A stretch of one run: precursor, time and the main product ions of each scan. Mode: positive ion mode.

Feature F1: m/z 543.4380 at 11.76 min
95.0835:0.052
105.0714:0.030
123.1153:0.045
254.2867:0.085
255.2867:0.051
256.2625:0.353
257.2647:0.110
266.2818:0.242
267.2848:0.058
284.2941:0.269
285.2963:0.092
302.3039:0.070
303.3137:0.042
504.5039:0.043
505.5180:0.082
522.5242:0.460
523.5255:0.237
524.5284:0.079
540.4615:0.051
540.5344:0.387
541.4765:0.103
541.5396:0.250
543.4390:1.000

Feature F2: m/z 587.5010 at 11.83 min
586.4897:0.075
587.4991:1.000

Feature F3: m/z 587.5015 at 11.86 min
283.2683:0.033
587.5007:1.000

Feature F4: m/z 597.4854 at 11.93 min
121.1003:0.094
135.1190:0.133
149.1303:0.098
168.1511:0.059
177.1607:0.110
247.2381:0.083
263.2411:0.091
265.2547:0.226
297.2769:1.000
298.2849:0.137
597.4874:0.715

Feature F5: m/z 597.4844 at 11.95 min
122.1064:0.076
135.1148:0.114
177.1609:0.098
245.2238:0.109
247.2416:0.118
265.2539:0.155
297.2766:0.627
297.3295:0.075
298.2825:0.220
313.2709:0.080
577.5116:0.068
594.5842:0.102
595.5742:0.074
597.4816:1.000

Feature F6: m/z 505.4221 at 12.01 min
256.2637:1.000
284.2955:0.564
505.4239:0.898

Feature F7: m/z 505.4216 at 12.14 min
102.0906:0.037
242.2846:0.039
256.2627:0.398
257.2691:0.058
284.2932:0.530
284.3467:0.057
312.3260:0.045
326.3519:0.075
458.2996:0.049
503.2793:0.156
503.5356:0.101
505.4221:1.000

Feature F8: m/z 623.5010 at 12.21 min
109.0995:0.036
135.1182:0.025
159.1184:0.020
195.1371:0.034
236.2345:0.036
252.2682:0.022
263.2373:0.039
264.2697:0.049
296.2579:0.026
297.2778:0.092
298.2828:0.029
311.0027:0.035
311.2879:0.021
317.2436:0.047
329.2346:0.024
331.9478:0.034
419.3809:0.021
477.9873:0.045
604.5915:0.032
605.5219:0.030
621.6049:0.074
623.4996:1.000

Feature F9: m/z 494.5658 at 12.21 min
492.5434:0.070
494.5643:1.000

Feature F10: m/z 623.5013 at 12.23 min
135.1150:0.021
149.1347:0.037
163.1473:0.023
193.1636:0.022
236.2323:0.021
245.2211:0.030
263.2352:0.033
264.2692:0.039
265.2440:0.028
268.3017:0.023
295.2635:0.034
297.2812:0.038
298.2852:0.023
311.2943:0.043
351.9579:0.032
373.9703:0.036
415.9691:0.021
455.9921:0.035
475.9850:0.025
477.9842:0.024
539.9996:0.037
558.0107:0.034
605.5818:0.024
621.4183:0.036
621.6087:0.051
623.5004:1.000

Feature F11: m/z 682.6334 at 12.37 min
101.0690:0.166
241.2008:0.096
298.2789:0.125
365.3210:0.118
402.3400:0.130
439.2051:0.098
495.2678:0.776
496.2640:0.261
538.4902:0.111
539.4855:0.125
551.3273:0.556
552.3347:0.195
607.3855:0.322
608.3961:0.289
663.4517:1.000
664.4525:0.526
664.5298:0.133
664.6237:0.092
665.4671:0.216
665.5860:0.088
679.4781:0.133
682.6313:0.275

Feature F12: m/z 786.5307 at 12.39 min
123.0906:0.109
124.0871:1.000
125.0840:0.112
126.0933:0.044
184.0715:0.043
236.2334:0.108
495.2629:0.045
551.3386:0.037
606.5743:0.042
663.4533:0.095

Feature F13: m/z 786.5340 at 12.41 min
121.0754:0.035
123.0922:0.128
124.0872:1.000
125.0823:0.084
184.0753:0.044
236.2366:0.028
304.2565:0.039
495.2604:0.123
551.3315:0.038
663.4506:0.071
664.4556:0.025
665.4608:0.039
768.6449:0.027
769.6358:0.034

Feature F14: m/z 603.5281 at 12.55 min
91.0520:0.032
95.0821:0.052
109.1032:0.031
121.1002:0.044
123.1181:0.068
135.1154:0.053
149.1298:0.054
163.1468:0.042
175.1457:0.047
177.1700:0.034
186.1283:0.034
205.1964:0.044
215.1424:0.036
244.1671:0.056
247.2416:0.132
265.2520:0.092
267.2663:0.044
284.2690:0.032
297.2787:0.295
298.2839:0.145
299.2861:0.067
305.2423:0.059
307.2696:0.056
313.2038:0.031
600.4991:0.137
601.4389:0.034
601.5165:1.000
603.5223:0.180

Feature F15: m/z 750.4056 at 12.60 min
152.0729:0.067
153.1026:0.060
693.3531:0.090
695.3458:0.055
709.1877:0.046
709.3787:1.000
710.3832:0.473
710.4591:0.066
711.3799:0.637
712.3804:0.169
713.3865:0.050
748.4843:0.042
750.4105:0.078

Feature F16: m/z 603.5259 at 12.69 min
109.1027:0.033
247.2362:0.070
293.2396:0.040
298.2807:0.043
307.2649:0.057
327.2278:0.039
587.4892:0.043
600.5082:0.101
601.5155:1.000
603.5208:0.152

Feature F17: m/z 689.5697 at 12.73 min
175.1317:0.029
305.2439:0.081
319.2622:0.018
393.2959:0.294
394.2992:0.076
601.5137:0.134
602.5167:0.079
619.5234:0.032
687.5582:0.025
689.5691:1.000

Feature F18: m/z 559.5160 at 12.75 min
557.4457:0.085
559.5159:1.000

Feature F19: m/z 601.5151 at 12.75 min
283.2628:0.062
293.2489:0.052
298.2793:0.090
305.2460:0.059
599.4979:0.627
599.5973:0.073
601.5132:1.000

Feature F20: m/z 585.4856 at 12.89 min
137.1325:0.055
266.2802:0.081
297.2758:0.064
305.2522:0.098
566.5430:0.065
583.4653:0.122
585.4863:1.000

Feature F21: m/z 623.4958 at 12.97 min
95.0861:0.031
185.1260:0.035
264.2688:0.057
293.2466:0.044
297.2794:0.048
391.9862:0.036
516.3160:0.048
607.5428:0.036
620.3624:0.032
621.3681:0.069
621.4858:1.000
621.6088:0.088
623.4912:0.162

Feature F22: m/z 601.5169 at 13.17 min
293.2446:0.041
545.4582:0.054
599.4989:0.136
601.5158:1.000

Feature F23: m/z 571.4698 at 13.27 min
297.2747:0.028
571.4702:1.000

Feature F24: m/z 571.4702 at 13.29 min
555.5156:0.017
571.4710:1.000

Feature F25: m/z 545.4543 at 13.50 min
163.1466:0.033
265.2556:0.052
297.2799:0.038
545.4532:1.000

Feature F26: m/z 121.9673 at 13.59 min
103.9556:0.615
105.9546:0.304
121.9660:1.000

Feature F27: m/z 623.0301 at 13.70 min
244.9175:0.234
331.9551:0.387
393.9758:0.361
413.9724:0.327
415.9731:0.446
455.9970:0.279
477.9838:0.517
540.0033:1.000
558.0158:0.509
623.0289:0.993

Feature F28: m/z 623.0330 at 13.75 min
226.9762:0.297
247.9331:0.270
265.2638:0.173
329.9555:0.267
331.9512:0.211
353.9549:0.216
393.9715:0.241
395.9634:0.343
413.9723:0.251
415.9714:0.184
457.9811:0.243
475.9934:0.422
477.9875:0.324
540.0059:0.905
623.0341:1.000

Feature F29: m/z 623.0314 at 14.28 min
183.9479:0.208
203.9827:0.134
208.9633:0.204
267.9402:0.126
290.9272:0.214
292.9227:0.134
331.9580:0.170
351.9596:0.319
353.9606:0.232
373.9652:0.214
393.9702:0.323
394.9735:0.298
413.9747:0.433
415.9682:0.315
455.9861:0.367
475.9895:0.321
477.9899:0.371
540.0035:0.813
541.0125:0.156
558.0205:0.365
623.0359:1.000

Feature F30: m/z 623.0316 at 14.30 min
267.9424:0.121
289.9492:0.094
290.9301:0.202
329.9533:0.114
331.9558:0.175
333.9450:0.186
351.9623:0.121
393.9710:0.433
411.9756:0.176
413.9779:0.228
415.9720:0.133
455.9893:0.346
457.9794:0.189
475.9953:0.143
477.9926:0.306
478.9818:0.102
540.0095:0.514
558.0120:0.279
623.0323:1.000

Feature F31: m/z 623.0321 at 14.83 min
245.9377:0.146
254.9295:0.150
270.9174:0.136
274.9345:0.093
287.9552:0.169
289.9375:0.143
309.9520:0.164
331.9531:0.213
336.9478:0.139
351.9608:0.113
352.9346:0.105
353.9527:0.140
373.9661:0.160
393.9747:0.415
413.9771:0.404
414.9629:0.134
415.9716:0.157
416.9448:0.102
455.9836:0.250
475.9907:0.243
477.9933:0.221
478.9922:0.094
479.9731:0.109
538.0137:0.123
540.0071:0.519
540.9984:0.105
558.0165:0.188
623.0306:1.000

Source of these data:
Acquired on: maXis
Study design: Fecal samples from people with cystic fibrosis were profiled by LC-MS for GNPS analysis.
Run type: blank
Data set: CF Fecal study
